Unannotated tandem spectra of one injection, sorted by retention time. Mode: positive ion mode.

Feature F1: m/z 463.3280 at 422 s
[145.1057] 100
[105.0733] 98
[143.0896] 82
[131.0895] 81
[119.0900] 66
[93.0738] 59
[91.0580] 59
[157.1069] 58
[107.0890] 57
[197.1374] 54
[185.1359] 49
[129.0739] 48
[183.1256] 47
[171.1203] 46

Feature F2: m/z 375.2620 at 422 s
[249.1174] 100
[102.9450] 86
[131.0888] 47
[220.9894] 47
[332.0005] 42
[251.9655] 36
[220.1392] 33
[278.8687] 28
[157.0675] 27
[85.0891] 25
[98.0421] 25
[358.2457] 24
[234.0110] 23
[170.1038] 22

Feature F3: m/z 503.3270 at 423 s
[503.3206] 100
[389.2574] 66
[459.3387] 21
[441.3221] 10
[165.0563] 9
[362.2572] 7
[388.1049] 6
[442.3208] 5
[460.3514] 5
[124.0778] 5
[417.2825] 4
[216.1047] 4
[485.3475] 3
[201.1318] 3

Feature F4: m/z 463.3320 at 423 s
[105.0742] 100
[119.0913] 83
[145.1061] 78
[131.0921] 63
[91.0584] 59
[133.1048] 56
[169.1083] 51
[95.0883] 50
[155.0908] 50
[171.1231] 50
[107.0872] 50
[143.0891] 49
[185.1379] 47
[93.0748] 44

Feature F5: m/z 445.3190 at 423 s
[105.0734] 100
[131.0888] 83
[119.0905] 79
[145.1065] 70
[91.0576] 66
[93.0736] 48
[117.0727] 45
[195.1208] 45
[197.1397] 45
[235.1580] 44
[157.1094] 40
[159.1249] 40
[143.0897] 39
[95.0902] 36

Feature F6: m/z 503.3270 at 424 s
[503.3231] 100
[389.2557] 17
[460.3375] 12
[459.3326] 10
[288.1483] 9
[390.2693] 8
[308.1416] 5
[461.3422] 5
[419.1217] 5
[227.1150] 5
[147.1147] 4
[201.0881] 4
[237.0557] 3
[392.1032] 3

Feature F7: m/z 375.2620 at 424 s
[375.2627] 100
[249.1138] 31
[305.9858] 11
[134.9756] 10
[91.0603] 9
[249.1842] 7
[247.1615] 6
[251.1292] 5
[100.0812] 5
[260.1658] 5
[344.0767] 5
[127.0888] 5
[129.0782] 5
[231.9998] 5

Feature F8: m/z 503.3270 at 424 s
[503.3279] 100
[459.3326] 31
[389.2540] 26
[408.7824] 18
[460.3430] 12
[307.0355] 8
[485.3205] 8
[461.3399] 7
[147.1198] 6
[133.0624] 6
[316.1753] 5
[400.1118] 5
[145.1100] 5
[208.1335] 4

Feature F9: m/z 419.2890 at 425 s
[419.2831] 100
[179.1001] 20
[347.1961] 16
[127.0387] 12
[376.3285] 11
[119.0889] 7
[242.7927] 6
[93.0793] 6
[315.1879] 5
[333.1859] 5
[199.1012] 5
[210.0047] 5
[118.9673] 5
[340.8792] 4

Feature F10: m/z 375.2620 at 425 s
[375.2584] 100
[290.1452] 16
[185.0947] 15
[232.1126] 10
[141.9819] 10
[255.2965] 8
[140.0570] 7
[156.1025] 7
[220.9872] 6
[248.0068] 6
[145.1065] 6
[204.0993] 6
[211.1532] 6
[296.8424] 5

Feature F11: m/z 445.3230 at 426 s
[105.0738] 100
[145.1055] 79
[119.0881] 74
[157.1066] 65
[143.0881] 59
[155.0896] 53
[121.1073] 49
[131.0898] 47
[93.0746] 41
[171.1226] 40
[169.1083] 39
[195.1232] 37
[251.1886] 35
[183.1233] 32

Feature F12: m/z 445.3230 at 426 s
[119.0910] 100
[145.1055] 95
[105.0741] 95
[155.0919] 84
[197.1397] 84
[91.0591] 74
[209.1351] 67
[131.0915] 67
[107.0892] 66
[143.0913] 64
[93.0733] 62
[183.1239] 59
[117.0723] 55
[133.1069] 53

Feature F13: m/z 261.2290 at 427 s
[91.0590] 100
[93.0738] 87
[105.0741] 52
[79.0578] 40
[121.1074] 38
[77.0431] 38
[131.0884] 37
[95.0906] 33
[107.0900] 31
[81.0735] 27
[119.0883] 25
[135.1219] 24
[117.0730] 15
[94.0767] 14

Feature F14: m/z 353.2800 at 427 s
[93.0743] 100
[95.0897] 84
[91.0581] 80
[81.0742] 78
[79.0588] 65
[107.0897] 55
[105.0744] 41
[131.0905] 33
[121.1055] 33
[77.0423] 32
[109.1058] 26
[67.0579] 24
[135.1217] 22
[145.1069] 20

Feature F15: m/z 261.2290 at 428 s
[91.0577] 100
[93.0728] 82
[77.0410] 59
[105.0760] 58
[79.0583] 58
[81.0745] 48
[121.1060] 32
[95.0897] 24
[159.1225] 22
[135.1241] 21
[117.0752] 21
[119.0889] 19
[107.0930] 17
[131.0920] 17

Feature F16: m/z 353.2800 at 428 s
[93.0741] 100
[91.0580] 83
[81.0735] 76
[95.0895] 76
[79.0580] 67
[107.0902] 63
[105.0742] 42
[121.1058] 37
[131.0900] 34
[77.0424] 30
[109.1055] 28
[135.1226] 28
[67.0583] 25
[145.1062] 22

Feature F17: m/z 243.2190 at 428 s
[91.0569] 100
[105.0798] 53
[119.0903] 32
[83.0611] 32
[215.1048] 24
[77.0423] 23
[125.0932] 21
[135.1273] 21
[129.0706] 19
[117.0759] 18
[105.0721] 17
[131.0917] 15
[95.0888] 15
[116.0679] 14

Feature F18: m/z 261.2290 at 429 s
[91.0580] 100
[93.0741] 75
[79.0593] 48
[77.0426] 36
[119.0900] 35
[81.0724] 35
[95.0893] 34
[107.0916] 33
[173.1343] 32
[109.1040] 22
[105.0752] 21
[133.1071] 20
[121.1082] 20
[159.1114] 18

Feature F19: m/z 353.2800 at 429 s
[93.0743] 100
[91.0589] 79
[95.0893] 74
[81.0738] 73
[79.0583] 65
[107.0898] 57
[105.0743] 48
[121.1057] 39
[131.0907] 36
[77.0432] 28
[67.0578] 27
[109.1062] 26
[119.0903] 22
[135.1209] 21

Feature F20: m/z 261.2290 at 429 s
[79.0584] 100
[93.0737] 87
[91.0577] 82
[95.0897] 55
[107.0864] 34
[105.0728] 33
[77.0434] 32
[121.1069] 31
[133.1053] 31
[81.0748] 28
[135.1257] 27
[117.0754] 19
[92.0611] 15
[150.1901] 13

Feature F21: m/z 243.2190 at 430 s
[91.0553] 100
[124.0916] 63
[81.0740] 47
[159.1212] 37
[129.0780] 33
[79.0506] 32
[107.0847] 31
[145.1075] 28
[117.0706] 24
[175.1521] 23
[105.0712] 22
[129.0688] 21
[187.1576] 20
[157.1148] 18

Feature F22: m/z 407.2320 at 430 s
[407.2354] 100
[95.0903] 9
[286.8692] 9
[165.0421] 5
[264.2766] 5
[215.0753] 4
[269.2137] 4
[343.0703] 4
[332.2967] 4
[109.1037] 4
[254.0890] 4
[283.1126] 3
[199.0626] 3
[397.2495] 3

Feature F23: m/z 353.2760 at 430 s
[93.0736] 100
[91.0585] 75
[95.0899] 71
[81.0740] 68
[79.0579] 61
[107.0907] 56
[105.0748] 42
[77.0423] 38
[131.0911] 36
[121.1069] 35
[135.1227] 30
[145.1071] 20
[117.0735] 19
[159.1203] 18

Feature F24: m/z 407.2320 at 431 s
[407.2282] 100
[148.0347] 30
[183.0066] 10
[81.0748] 10
[338.8678] 10
[95.0897] 8
[352.1754] 8
[141.9797] 6
[225.0820] 6
[240.2431] 6
[109.1010] 5
[167.0848] 5
[213.0969] 5
[196.1272] 5

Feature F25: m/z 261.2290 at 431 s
[91.0584] 100
[93.0724] 63
[121.1029] 62
[81.0735] 53
[79.0616] 38
[167.9138] 24
[78.0463] 21
[77.0450] 19
[119.0925] 19
[145.1039] 13
[221.1343] 12
[95.0903] 12
[109.1101] 12
[229.1055] 11

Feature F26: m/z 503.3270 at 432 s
[503.3224] 100
[459.3369] 56
[86.1000] 28
[197.0706] 21
[318.1572] 17
[255.1395] 16
[417.2383] 15
[389.2742] 14
[389.2582] 12
[428.8291] 12
[254.1392] 11
[183.1183] 10
[199.1875] 8
[191.1512] 8

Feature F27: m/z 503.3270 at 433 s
[503.3279] 100
[460.3240] 16
[459.3386] 12
[254.1381] 11
[389.2708] 9
[410.2999] 8
[91.0601] 8
[84.0511] 7
[491.8864] 7
[211.0770] 6
[195.1361] 5
[141.1102] 5
[362.2787] 5
[461.3360] 5

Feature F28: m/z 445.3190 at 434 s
[145.1038] 100
[91.0598] 96
[105.0734] 70
[143.0892] 63
[185.1375] 58
[183.1227] 54
[157.1075] 50
[95.0870] 50
[195.1231] 41
[119.0924] 41
[93.0743] 39
[121.1071] 39
[197.1377] 37
[169.1071] 36

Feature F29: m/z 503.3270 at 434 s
[503.3285] 100
[459.3388] 20
[389.2663] 12
[254.1399] 10
[485.3144] 9
[403.8104] 6
[379.2329] 6
[361.2225] 5
[390.2608] 5
[380.2479] 4
[389.2317] 4
[447.7190] 3
[109.1053] 3
[352.9911] 3

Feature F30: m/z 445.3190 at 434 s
[145.1060] 100
[105.0759] 96
[107.0893] 72
[157.1069] 71
[183.1198] 69
[129.0751] 67
[171.1196] 66
[91.0568] 57
[119.0901] 55
[117.0743] 50
[95.0891] 50
[169.1065] 46
[154.0827] 46
[133.1082] 44
